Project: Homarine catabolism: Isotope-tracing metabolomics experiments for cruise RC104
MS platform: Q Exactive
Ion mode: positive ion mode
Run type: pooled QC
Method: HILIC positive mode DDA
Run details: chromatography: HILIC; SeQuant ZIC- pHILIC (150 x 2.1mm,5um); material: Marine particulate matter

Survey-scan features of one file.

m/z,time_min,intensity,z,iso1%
385.9347,14.72,1.8e4,-,-
699.8068,14.72,1.1e4,-,-
186.1850,14.72,1.0e4,-,-
113.0711,14.72,8.5e3,-,-
123.0315,14.74,1.6e4,-,-
74.0329,14.74,1.2e4,-,-
340.9439,14.74,1.0e4,-,-
159.0166,14.74,9.4e3,-,-
158.1538,14.74,9.4e3,-,-
322.9460,14.76,2.8e4,-,-
363.9600,14.76,2.0e4,-,-
181.1626,14.76,1.1e4,-,-
76.0763,14.76,8.4e3,-,-
175.1228,14.76,8.1e3,-,-
247.0243,14.79,2.2e4,-,-
436.8784,14.79,1.8e4,-,-
343.9707,14.81,7.7e3,-,-
215.0890,14.83,2.0e4,-,-
178.1225,14.83,8.9e3,-,-
182.0332,14.85,3.2e4,-,-
313.1430,14.85,1.1e4,-,-
349.9678,14.88,1.7e4,-,-
266.9765,14.88,1.1e4,-,-
100.0396,14.88,9.7e3,-,-
327.9932,14.88,9.7e3,-,-
123.0551,14.88,8.5e3,-,-
355.3678,14.88,7.5e3,-,-
383.3992,14.90,2.7e4,-,-
165.1466,14.90,1.3e4,-,-
260.9874,14.90,1.1e4,-,-
358.2008,14.90,8.0e3,-,-
153.0505,14.90,7.9e3,-,-
202.0854,14.92,1.9e4,-,-
396.3944,14.92,1.1e4,-,-
404.9865,14.92,8.7e3,-,-
95.0495,14.95,4.5e4,-,-
270.1479,14.95,3.1e4,-,-
189.0903,14.95,2.3e4,-,-
257.1527,14.95,1.4e4,-,-
290.2686,14.95,7.5e3,-,-
400.9114,14.97,2.0e4,-,-
352.2590,14.97,1.3e4,-,-
304.9771,14.97,1.1e4,-,-
167.0430,14.97,1.0e4,-,-
398.9101,14.97,8.7e3,-,-
104.9081,14.99,8.2e3,-,-
281.9196,15.01,1.6e4,-,-
168.0501,15.01,1.1e4,-,-
442.8829,15.04,1.5e4,-,-
406.9159,15.04,9.7e3,-,-
158.9860,15.04,8.6e3,-,-
125.0470,15.04,8.1e3,-,-
324.2166,15.04,7.8e3,-,-
83.0151,15.06,3.7e4,-,-
242.9769,15.06,2.7e4,1,28
350.9645,15.06,2.1e4,-,-
241.9428,15.06,1.8e4,-,-
468.9038,15.06,1.6e4,-,-
142.9385,15.06,1.6e4,-,-
344.9155,15.06,1.3e4,-,-
470.9009,15.06,9.0e3,-,-
114.9555,15.06,8.8e3,-,-
297.8972,15.06,7.9e3,-,-
141.0062,15.08,1.8e4,-,-
159.0076,15.08,1.4e4,-,-
226.9765,15.08,1.3e4,-,-
143.0301,15.11,4.0e4,-,-
101.0255,15.11,3.8e4,-,-
158.0147,15.11,2.8e4,-,-
258.9544,15.11,2.8e4,-,-
240.9564,15.11,2.1e4,-,-
216.0935,15.11,1.3e4,-,-
130.9328,15.11,1.3e4,-,-
101.0281,15.11,9.0e3,-,-
274.9318,15.11,7.9e3,-,-
140.0042,15.13,2.5e4,-,-
142.0479,15.13,1.3e4,-,-
123.0151,15.13,9.2e3,-,-
268.9924,15.13,8.5e3,-,-
299.9808,15.15,4.2e4,-,-
125.0196,15.15,3.0e4,-,-
341.9939,15.15,1.2e4,-,-
123.3941,15.15,1.1e4,-,-
450.9471,15.15,1.0e4,-,-
286.9666,15.15,8.3e3,-,-
474.9643,15.15,8.3e3,-,-
304.9954,15.15,8.0e3,-,-
190.9564,15.18,1.0e4,-,-
160.0228,15.18,9.9e3,-,-
123.0660,15.18,8.5e3,-,-
257.9203,15.20,1.3e4,-,-
186.0359,15.20,1.2e4,-,-
106.0379,15.20,1.0e4,-,-
77.0392,15.20,8.4e3,-,-
160.0124,15.20,7.7e3,-,-
141.0063,15.22,1.8e4,-,-
183.1603,15.22,1.2e4,-,-
225.9796,15.22,1.0e4,-,-
222.1122,15.22,7.9e3,-,-
240.1422,15.22,7.6e3,-,-
186.1851,15.25,8.5e3,-,-
340.9598,15.25,8.4e3,-,-
163.0752,15.25,7.8e3,-,-
181.1626,15.27,9.2e3,-,-
117.1024,15.27,8.2e3,-,-
96.0448,15.27,7.7e3,-,-
282.9693,15.29,3.9e4,-,-
204.9948,15.29,1.9e4,-,-
364.9445,15.29,1.7e4,-,-
286.0008,15.29,1.6e4,-,-
274.2738,15.29,1.4e4,-,-
71.0691,15.29,1.1e4,-,-
384.4025,15.29,7.9e3,-,-
473.9634,15.32,1.6e4,-,-
357.9713,15.32,1.5e4,-,-
101.0349,15.32,9.2e3,-,-
315.9584,15.34,9.1e3,-,-
117.0661,15.34,8.3e3,-,-
99.0920,15.34,8.0e3,-,-
298.9469,15.36,2.0e4,-,-
137.0559,15.36,8.2e3,-,-
170.0268,15.38,8.1e3,-,-
142.0479,15.41,1.5e4,-,-
172.1160,15.43,1.2e4,-,-
141.0063,15.43,1.0e4,-,-
268.9925,15.43,8.6e3,-,-
77.0392,15.45,8.0e3,-,-
95.0495,15.47,4.7e4,-,-
195.0250,15.47,2.8e4,-,-
223.9449,15.47,1.4e4,-,-
82.0531,15.47,7.7e3,-,-
115.0589,15.50,2.0e4,-,-
89.0602,15.50,8.5e3,-,-
182.0336,15.52,3.4e4,-,-
132.1019,15.52,3.3e4,-,-
138.0549,15.52,2.0e4,-,-
106.0528,15.52,1.1e4,-,-
252.1439,15.52,1.0e4,-,-
167.1541,15.55,7.7e3,-,-
109.0763,15.57,7.6e3,-,-
308.0907,15.59,1.2e4,-,-
123.3942,15.59,1.1e4,-,-
162.1276,15.59,1.1e4,-,-
203.1502,15.59,8.8e3,-,-
209.0701,15.59,7.5e3,-,-
98.9845,15.59,7.5e3,-,-
125.1074,15.61,1.3e4,-,-
284.9667,15.61,1.2e4,-,-
283.9700,15.61,9.5e3,-,-
341.9939,15.61,9.1e3,-,-
162.9844,15.61,7.5e3,-,-
142.0478,15.64,1.2e4,-,-
75.0941,15.64,9.6e3,-,-
115.0949,15.64,9.2e3,-,-
73.0784,15.64,8.7e3,-,-
117.1137,15.64,8.0e3,-,-
234.1850,15.66,8.1e3,-,-
99.9877,15.69,1.2e4,-,-
115.0602,15.71,1.6e4,-,-
207.0726,15.73,4.5e4,-,-
138.0274,15.73,3.4e4,-,-
281.9353,15.73,1.1e4,-,-
105.0426,15.75,5.2e4,-,-
184.0749,15.75,1.7e4,-,-
164.1280,15.75,9.0e3,-,-
142.0023,15.75,8.7e3,-,-
164.6117,15.77,1.2e4,-,-
123.3941,15.77,1.0e4,-,-
142.1226,15.77,8.6e3,-,-
343.9706,15.77,8.2e3,-,-
154.0048,15.79,1.2e4,-,-
105.0743,15.82,8.8e3,-,-
112.0872,15.82,7.9e3,-,-
143.0395,15.84,2.3e4,-,-
409.9839,15.84,8.3e3,-,-
436.3417,15.84,7.8e3,-,-
184.0746,15.87,1.0e4,-,-
134.0964,15.87,7.7e3,-,-
118.1228,15.89,7.6e3,-,-
103.0869,15.91,1.8e4,-,-
170.0268,15.91,1.1e4,-,-
144.1018,15.91,8.5e3,-,-
647.8830,15.91,7.5e3,-,-
272.1424,15.94,1.7e4,-,-
115.0601,15.94,1.5e4,-,-
215.0887,15.94,1.5e4,-,-
141.0064,15.94,1.4e4,-,-
101.0794,15.94,8.2e3,-,-
241.9989,15.94,7.5e3,-,-
390.9393,15.98,9.0e3,-,-
76.0763,15.98,8.9e3,-,-
252.1440,15.98,8.8e3,-,-
111.5410,15.98,8.3e3,-,-
77.0392,15.98,7.7e3,-,-
159.0169,15.98,7.5e3,-,-
95.0496,16.01,5.0e4,-,-
158.9861,16.01,1.0e4,-,-
96.0448,16.01,9.6e3,-,-
229.9497,16.01,7.7e3,-,-
196.9751,16.01,7.6e3,-,-
198.1277,16.03,9.3e3,-,-
352.2591,16.03,9.2e3,-,-
396.3944,16.03,9.0e3,-,-
142.0479,16.05,1.4e4,-,-
138.0548,16.05,9.1e3,-,-
183.0329,16.05,8.5e3,-,-
358.2009,16.05,8.2e3,-,-
257.9204,16.05,8.1e3,-,-
123.0660,16.05,7.9e3,-,-
197.9718,16.05,7.9e3,-,-
140.0248,16.05,7.9e3,-,-
315.9985,16.08,8.1e3,-,-
357.9714,16.08,7.8e3,-,-
123.3942,16.10,1.3e4,-,-
186.1852,16.10,9.2e3,-,-
109.0763,16.10,8.4e3,-,-
179.0103,16.10,8.1e3,-,-
256.2632,16.10,7.6e3,-,-
215.0878,16.12,1.4e4,-,-
123.0152,16.12,8.8e3,-,-
105.0743,16.12,8.6e3,-,-
209.0702,16.12,7.8e3,-,-
234.1333,16.12,7.7e3,-,-
95.0495,16.15,4.9e4,-,-
183.0349,16.15,1.0e4,-,-
234.1851,16.15,9.9e3,-,-
107.0606,16.17,9.3e3,-,-
175.1228,16.17,7.8e3,-,-
192.0617,16.17,7.6e3,-,-
184.0748,16.19,1.7e4,-,-
99.5315,16.19,1.0e4,-,-
97.0845,16.19,9.9e3,-,-
204.9947,16.19,9.3e3,-,-
165.0303,16.19,9.0e3,-,-
256.1654,16.19,8.6e3,-,-
304.9773,16.19,8.6e3,-,-
112.0872,16.19,8.1e3,-,-
100.0509,16.19,7.6e3,-,-
329.9787,16.21,8.3e3,-,-
195.1226,16.21,7.9e3,-,-
110.0603,16.21,7.7e3,-,-
193.1335,16.24,9.8e3,-,-
243.2066,16.24,8.3e3,-,-
167.0126,16.26,9.5e3,-,-
229.0720,16.26,8.4e3,-,-
95.0496,16.29,3.9e4,-,-
140.0148,16.29,2.7e4,-,-
122.6881,16.29,1.2e4,-,-
73.5324,16.31,3.8e4,-,-
162.9290,16.31,9.9e3,-,-
288.9999,16.33,8.2e3,-,-
145.9854,16.33,7.6e3,-,-
115.0590,16.35,2.0e4,-,-
142.0478,16.35,1.6e4,-,-
164.6119,16.35,1.1e4,-,-
512.8945,16.35,8.7e3,-,-
178.0824,16.38,1.5e4,-,-
123.0654,16.38,1.0e4,-,-
498.9145,16.38,9.3e3,-,-
260.9970,16.38,8.1e3,-,-
88.0884,16.40,8.2e3,-,-
209.0519,16.42,1.0e4,-,-
125.0471,16.42,1.0e4,-,-
384.4026,16.42,8.7e3,-,-
165.1466,16.42,8.5e3,-,-
525.8927,16.42,7.8e3,-,-
82.0531,16.42,7.6e3,-,-
196.9751,16.42,7.5e3,-,-
73.5323,16.44,3.4e4,-,-
158.9860,16.44,9.1e3,-,-
315.0035,16.44,8.4e3,-,-
241.9987,16.44,7.7e3,-,-
240.9855,16.47,8.2e3,-,-
416.9775,16.47,7.9e3,-,-
186.1851,16.47,7.9e3,-,-
83.0561,16.49,1.0e4,-,-
268.9769,16.51,8.0e3,-,-
123.0490,16.54,4.1e4,-,-
69.0454,16.54,1.7e4,-,-
83.0657,16.54,1.4e4,-,-
139.0282,16.54,1.3e4,-,-
141.0061,16.56,1.1e4,-,-
113.0712,16.56,9.1e3,-,-
254.9654,16.56,7.9e3,-,-
95.0495,16.58,5.0e4,-,-
215.0887,16.58,1.5e4,-,-
190.9563,16.58,1.2e4,-,-
283.9537,16.58,1.1e4,-,-
170.0268,16.58,1.1e4,-,-
136.0215,16.58,8.6e3,-,-
350.9641,16.58,8.2e3,-,-
158.1540,16.58,7.9e3,-,-
353.9805,16.58,7.5e3,-,-
286.9853,16.60,1.1e4,-,-
199.1692,16.60,7.9e3,-,-
319.1144,16.63,1.2e4,-,-
83.5364,16.63,8.1e3,-,-
203.0065,16.65,2.8e4,-,-
159.1128,16.65,1.1e4,-,-
254.9987,16.65,9.3e3,-,-
186.0359,16.65,8.3e3,-,-
304.9774,16.65,8.0e3,-,-
138.0548,16.65,8.0e3,-,-
116.0708,16.67,3.8e4,-,-
196.0930,16.67,8.7e3,-,-
162.9289,16.67,8.2e3,-,-
189.1596,16.70,1.5e4,-,-
375.1158,16.70,1.4e4,-,-
88.0888,16.70,1.0e4,-,-
95.0495,16.72,5.0e4,-,-
243.2066,16.72,8.3e3,-,-
194.0845,16.75,3.7e4,-,-
178.1225,16.75,9.7e3,-,-
416.9778,16.75,7.9e3,-,-
115.0602,16.77,1.6e4,-,-
83.0382,16.77,8.6e3,-,-
118.1228,16.77,8.4e3,-,-
89.0602,16.77,7.9e3,-,-
100.0509,16.77,7.9e3,-,-
73.5324,16.79,3.5e4,-,-
142.0478,16.79,1.5e4,-,-
115.0868,16.79,1.1e4,-,-
327.9434,16.79,8.6e3,-,-
238.0348,16.82,1.1e4,-,-
361.9188,16.82,9.5e3,-,-
197.9719,16.82,8.2e3,-,-
330.9750,16.84,1.3e4,-,-
123.0152,16.84,9.0e3,-,-
95.0859,16.84,8.4e3,-,-
294.9785,16.84,8.2e3,-,-
226.1799,16.84,7.8e3,-,-
184.0372,16.86,2.2e4,-,-
268.9770,16.86,1.0e4,-,-
543.9409,16.86,1.0e4,-,-
117.1024,16.86,9.1e3,-,-
374.9619,16.86,7.7e3,-,-
112.0873,16.86,7.6e3,-,-
73.5324,16.89,3.6e4,-,-
167.0613,16.89,1.5e4,-,-
279.0010,16.89,1.2e4,-,-
300.9653,16.89,1.1e4,-,-
218.9840,16.89,9.1e3,-,-
224.9873,16.89,8.4e3,-,-
303.9587,16.89,8.1e3,-,-
104.9081,16.89,7.5e3,-,-
195.9743,16.91,4.5e4,-,-
168.1228,16.91,8.0e3,-,-
358.2008,16.93,1.0e4,-,-
512.8946,16.93,9.8e3,-,-
396.3946,16.93,9.0e3,-,-
242.9956,16.93,8.7e3,-,-
139.0281,16.95,1.4e4,-,-
123.3943,16.95,1.1e4,-,-
164.6116,16.95,1.0e4,-,-
331.0105,16.95,7.9e3,-,-
165.1465,16.95,7.9e3,-,-
104.0494,16.98,8.7e3,-,-
392.2873,17.00,8.6e3,-,-
123.0489,17.02,4.1e4,-,-
215.0888,17.02,1.5e4,-,-
142.1226,17.02,1.1e4,-,-
183.0327,17.02,9.2e3,-,-
147.0077,17.05,1.0e4,-,-
88.0886,17.05,9.5e3,-,-
343.2951,17.07,9.9e3,-,-
72.0853,17.07,9.5e3,-,-
175.1228,17.07,9.3e3,-,-
179.0637,17.07,8.2e3,-,-
83.0657,17.09,1.3e4,-,-
315.9984,17.09,9.4e3,-,-
279.1588,17.09,9.1e3,-,-
324.2167,17.09,8.2e3,-,-
123.0316,17.12,3.0e4,-,-
164.0533,17.12,2.2e4,-,-
139.0073,17.12,1.3e4,-,-
74.0930,17.12,9.3e3,-,-
95.0496,17.14,5.2e4,-,-
179.0103,17.14,1.1e4,-,-
167.0126,17.14,1.0e4,-,-
72.0775,17.14,9.1e3,-,-
186.1851,17.14,8.8e3,-,-
90.0554,17.14,7.9e3,-,-
82.0531,17.14,7.8e3,-,-
158.1651,17.16,3.6e4,-,-
316.9951,17.16,8.9e3,-,-
524.8963,17.16,8.7e3,-,-
539.8731,17.16,8.7e3,-,-
117.0661,17.16,8.3e3,-,-
123.0552,17.16,7.7e3,-,-
142.0480,17.19,1.6e4,-,-
129.1023,17.19,8.3e3,-,-
154.9477,17.21,1.2e4,-,-
187.1263,17.21,7.9e3,-,-
298.9468,17.21,7.9e3,-,-
396.3942,17.21,7.8e3,-,-
201.0012,17.23,1.4e4,-,-
215.0887,17.23,1.3e4,-,-
290.2686,17.23,8.7e3,-,-
164.6117,17.26,9.4e3,-,-
182.0339,17.28,1.3e4,-,-
